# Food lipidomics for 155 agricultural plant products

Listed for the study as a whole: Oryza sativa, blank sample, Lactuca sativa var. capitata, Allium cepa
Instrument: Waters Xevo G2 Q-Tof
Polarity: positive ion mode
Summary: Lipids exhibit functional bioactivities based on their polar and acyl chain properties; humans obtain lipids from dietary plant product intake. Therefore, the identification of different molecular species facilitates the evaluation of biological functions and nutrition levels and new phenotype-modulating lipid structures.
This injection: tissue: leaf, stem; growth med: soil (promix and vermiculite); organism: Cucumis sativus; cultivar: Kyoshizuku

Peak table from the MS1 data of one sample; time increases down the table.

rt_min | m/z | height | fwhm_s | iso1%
0.06 | 197.002 | 7.0e2 | 3 | -
0.09 | 146.984 | 4.7e2 | 2 | -
0.09 | 161.081 | 3.8e2 | 2 | -
0.09 | 171.149 | 8.3e2 | 4 | -
0.09 | 391.285 | 4.1e2 | 3 | -
0.10 | 190.958 | 1.1e3 | 3 | -
0.10 | 169.134 | 4.3e2 | 4 | -
0.12 | 279.099 | 5.5e2 | 2 | -
0.12 | 182.989 | 4.1e2 | 3 | -
0.14 | 188.960 | 9.9e2 | 5 | -
0.15 | 170.132 | 7.4e2 | 2 | -
0.15 | 196.998 | 4.0e2 | 2 | -
0.16 | 171.151 | 8.0e2 | 5 | -
0.17 | 149.937 | 5.0e2 | 3 | -
0.18 | 118.088 | 3.4e2 | 1 | -
0.18 | 188.954 | 4.9e2 | 2 | -
0.19 | 188.961 | 6.6e2 | 7 | -
0.19 | 197.001 | 5.8e2 | 4 | -
0.19 | 199.171 | 5.7e2 | 3 | -
0.19 | 182.987 | 3.9e2 | 3 | -
0.20 | 169.126 | 6.5e2 | 1 | -
0.20 | 144.986 | 3.9e2 | 3 | -
0.20 | 170.127 | 5.5e2 | 5 | -
0.21 | 170.134 | 4.7e2 | 2 | -
0.22 | 391.286 | 5.2e2 | 1 | 13
0.22 | 188.957 | 8.3e2 | 2 | -
0.22 | 156.140 | 4.2e2 | 2 | -
0.23 | 190.961 | 6.0e2 | 3 | -
0.23 | 213.180 | 3.9e2 | 2 | -
0.24 | 204.031 | 4.7e2 | 5 | -
0.25 | 207.068 | 1.7e3 | 9 | -
0.25 | 184.084 | 1.2e3 | 8 | -
0.25 | 181.049 | 1.2e3 | 8 | -
0.25 | 170.066 | 7.6e2 | 3 | -
0.25 | 118.088 | 7.2e2 | 7 | -
0.25 | 369.118 | 3.4e2 | 7 | -
0.27 | 165.056 | 1.7e3 | 7 | -
0.27 | 130.088 | 1.6e3 | 7 | -
0.27 | 579.242 | 1.3e3 | 7 | -
0.27 | 203.114 | 9.1e2 | 10 | -
0.27 | 147.046 | 5.9e2 | 7 | -
0.27 | 185.084 | 3.6e2 | 9 | -
0.30 | 583.327 | 1.5e3 | 10 | -
0.30 | 223.136 | 9.5e2 | 9 | -
0.30 | 465.296 | 8.7e2 | 10 | -
0.30 | 197.118 | 7.1e2 | 7 | -
0.35 | 231.154 | 8.1e2 | 9 | -
0.35 | 207.140 | 6.9e2 | 10 | -
0.35 | 782.454 | 5.7e2 | 10 | -
0.35 | 167.108 | 4.6e2 | 9 | -
0.35 | 652.403 | 3.8e2 | 7 | 61
0.37 | 217.049 | 1.7e3 | 10 | -
0.37 | 241.144 | 1.2e3 | 8 | -
0.37 | 561.344 | 1.1e3 | 8 | 44
0.37 | 754.437 | 8.3e2 | 7 | -
0.37 | 888.488 | 7.3e2 | 9 | -
0.37 | 163.137 | 6.8e2 | 8 | -
0.37 | 485.332 | 6.5e2 | 8 | -
0.37 | 191.150 | 3.8e2 | 4 | -
0.39 | 606.397 | 1.4e3 | 6 | -
0.39 | 171.146 | 8.5e2 | 7 | -
0.39 | 180.102 | 5.8e2 | 13 | -
0.39 | 336.051 | 3.4e2 | 6 | -
0.41 | 171.150 | 1.2e3 | 15 | -
0.41 | 190.958 | 8.2e2 | 10 | -
0.41 | 170.125 | 5.8e2 | 4 | -
0.41 | 226.180 | 4.0e2 | 6 | -
0.41 | 584.317 | 3.5e2 | 6 | -
0.44 | 228.192 | 5.3e2 | 3 | -
0.44 | 129.104 | 4.1e2 | 3 | -
0.44 | 391.293 | 3.6e2 | 3 | -
0.45 | 199.133 | 9.9e2 | 5 | -
0.46 | 170.134 | 4.5e2 | 2 | -
0.48 | 255.163 | 4.3e2 | 2 | -
0.49 | 181.123 | 1.5e3 | 3 | -
0.49 | 199.130 | 1.0e3 | 4 | -
0.49 | 487.336 | 3.4e2 | 3 | -
0.50 | 149.027 | 4.8e2 | 8 | -
0.50 | 364.072 | 5.0e2 | 2 | -
0.51 | 215.157 | 1.0e3 | 2 | -
0.51 | 485.319 | 7.3e2 | 4 | -
0.51 | 144.983 | 5.1e2 | 5 | -
0.51 | 215.136 | 3.4e2 | 1 | -
0.51 | 188.958 | 9.0e2 | 4 | -
0.51 | 171.141 | 6.3e2 | 3 | -
0.51 | 217.158 | 3.6e2 | 3 | -
0.52 | 146.982 | 5.2e2 | 4 | -
0.52 | 155.973 | 4.5e2 | 2 | -
0.52 | 128.109 | 3.8e2 | 3 | -
0.52 | 197.003 | 6.8e2 | 3 | -
0.54 | 362.077 | 4.7e2 | 3 | -
0.54 | 362.081 | 6.7e2 | 5 | -
0.54 | 204.141 | 3.8e2 | 3 | -
0.54 | 177.055 | 3.6e2 | 4 | -
0.55 | 485.318 | 5.3e2 | 2 | -
0.56 | 171.147 | 1.2e3 | 4 | -
0.56 | 147.931 | 8.5e2 | 2 | -
0.56 | 269.199 | 5.3e2 | 3 | -
0.56 | 237.182 | 3.6e2 | 2 | -
0.57 | 215.160 | 1.0e3 | 3 | -
0.57 | 190.959 | 6.3e2 | 3 | -
0.57 | 149.934 | 6.2e2 | 2 | -
0.58 | 364.078 | 6.0e2 | 4 | -
0.58 | 182.987 | 4.5e2 | 2 | -
0.58 | 187.125 | 4.5e2 | 2 | -
0.58 | 321.060 | 3.6e2 | 2 | -
0.60 | 198.095 | 4.8e2 | 3 | -
0.61 | 170.130 | 7.5e2 | 4 | -
0.61 | 158.154 | 3.4e2 | 2 | -
0.61 | 275.201 | 4.9e2 | 2 | -
0.61 | 204.142 | 4.6e2 | 2 | -
0.61 | 169.131 | 3.6e2 | 2 | -
0.62 | 269.201 | 6.2e2 | 4 | -
0.62 | 190.961 | 8.5e2 | 2 | -
0.62 | 250.204 | 3.8e2 | 4 | -
0.63 | 182.987 | 4.7e2 | 2 | -
0.63 | 225.195 | 1.6e3 | 2 | -
0.63 | 197.004 | 8.2e2 | 5 | -
0.63 | 193.142 | 3.7e2 | 2 | -
0.65 | 169.125 | 4.8e2 | 2 | -
0.65 | 128.109 | 3.8e2 | 2 | -
0.66 | 267.188 | 4.3e2 | 3 | -
0.66 | 237.188 | 3.8e2 | 2 | -
0.66 | 268.188 | 3.7e2 | 2 | -
0.67 | 149.933 | 1.4e3 | 11 | -
0.67 | 269.203 | 7.8e2 | 1 | -
0.67 | 191.959 | 3.8e2 | 3 | -
0.67 | 207.158 | 3.4e2 | 2 | -
0.68 | 199.167 | 4.8e2 | 3 | -
0.68 | 182.981 | 3.7e2 | 2 | -
0.69 | 275.204 | 5.0e2 | 3 | -
0.69 | 225.196 | 1.4e3 | 2 | -
0.69 | 181.124 | 9.3e2 | 7 | -
0.69 | 219.174 | 5.2e2 | 5 | -
0.69 | 271.144 | 3.4e2 | 2 | -
0.70 | 147.933 | 1.1e3 | 4 | -
0.70 | 155.976 | 4.6e2 | 6 | -
0.71 | 169.134 | 4.3e2 | 3 | -
0.71 | 343.225 | 3.6e2 | 2 | -
0.72 | 225.198 | 1.4e3 | 4 | -
0.72 | 155.978 | 3.7e2 | 3 | -
0.72 | 199.172 | 4.5e2 | 2 | -
0.72 | 275.198 | 4.1e2 | 2 | -
0.72 | 391.286 | 4.0e2 | 2 | -
0.73 | 227.197 | 4.0e2 | 2 | -
0.74 | 195.144 | 4.1e2 | 2 | -
0.75 | 197.000 | 8.0e2 | 6 | -
0.75 | 129.101 | 4.6e2 | 2 | -
0.75 | 235.172 | 4.3e2 | 2 | -
0.75 | 207.157 | 4.4e2 | 1 | -
0.76 | 170.131 | 8.5e2 | 8 | -
0.76 | 197.004 | 7.3e2 | 3 | -
0.76 | 268.191 | 4.3e2 | 2 | -
0.76 | 227.061 | 3.7e2 | 2 | -
0.76 | 221.195 | 3.4e2 | 2 | -
0.77 | 182.989 | 4.5e2 | 5 | -
0.78 | 213.151 | 1.3e3 | 1 | -
0.79 | 309.226 | 4.1e2 | 2 | -
0.79 | 343.229 | 3.9e2 | 3 | -
0.79 | 269.204 | 3.8e2 | 3 | -
0.80 | 181.126 | 3.7e2 | 1 | -
0.80 | 227.065 | 3.8e2 | 3 | -
0.81 | 213.156 | 4.3e2 | 2 | -
0.81 | 343.220 | 4.3e2 | 2 | -
0.81 | 202.123 | 3.7e2 | 3 | -
0.81 | 267.185 | 1.6e3 | 3 | 30
0.81 | 169.137 | 7.5e2 | 1 | -
0.82 | 334.289 | 4.6e2 | 2 | -
0.82 | 149.025 | 4.1e2 | 2 | -
0.83 | 197.002 | 8.6e2 | 3 | -
0.84 | 288.289 | 1.0e3 | 6 | -
0.84 | 237.182 | 3.7e2 | 2 | -
0.85 | 199.130 | 5.0e2 | 2 | -
0.85 | 155.970 | 3.6e2 | 1 | -
0.85 | 267.186 | 1.0e3 | 2 | -
0.86 | 144.985 | 4.9e2 | 3 | -
0.86 | 395.267 | 3.4e2 | 1 | -
0.88 | 188.958 | 7.3e2 | 6 | -
0.88 | 293.212 | 1.5e3 | 9 | -
0.89 | 169.131 | 4.2e2 | 2 | -
0.89 | 275.204 | 4.0e2 | 2 | -
0.89 | 153.128 | 3.5e2 | 4 | -
0.89 | 209.195 | 3.4e2 | 3 | -
0.90 | 228.165 | 3.9e2 | 2 | -
0.91 | 181.124 | 1.1e3 | 7 | -
0.91 | 343.240 | 3.5e2 | 2 | -
0.91 | 199.171 | 4.0e2 | 4 | -
0.92 | 169.135 | 4.2e2 | 2 | -
0.92 | 182.986 | 5.5e2 | 6 | -
0.93 | 293.208 | 1.5e3 | 1 | -
0.93 | 171.150 | 9.7e2 | 2 | -
0.93 | 144.981 | 3.5e2 | 3 | -
0.94 | 170.130 | 9.0e2 | 2 | -
0.94 | 197.001 | 6.4e2 | 4 | -
0.94 | 146.984 | 5.9e2 | 2 | -
0.94 | 155.974 | 3.7e2 | 4 | -
0.95 | 127.110 | 5.1e2 | 2 | -
0.95 | 228.166 | 4.0e2 | 1 | -
0.95 | 135.121 | 5.4e2 | 2 | -
0.95 | 304.292 | 3.5e2 | 2 | -
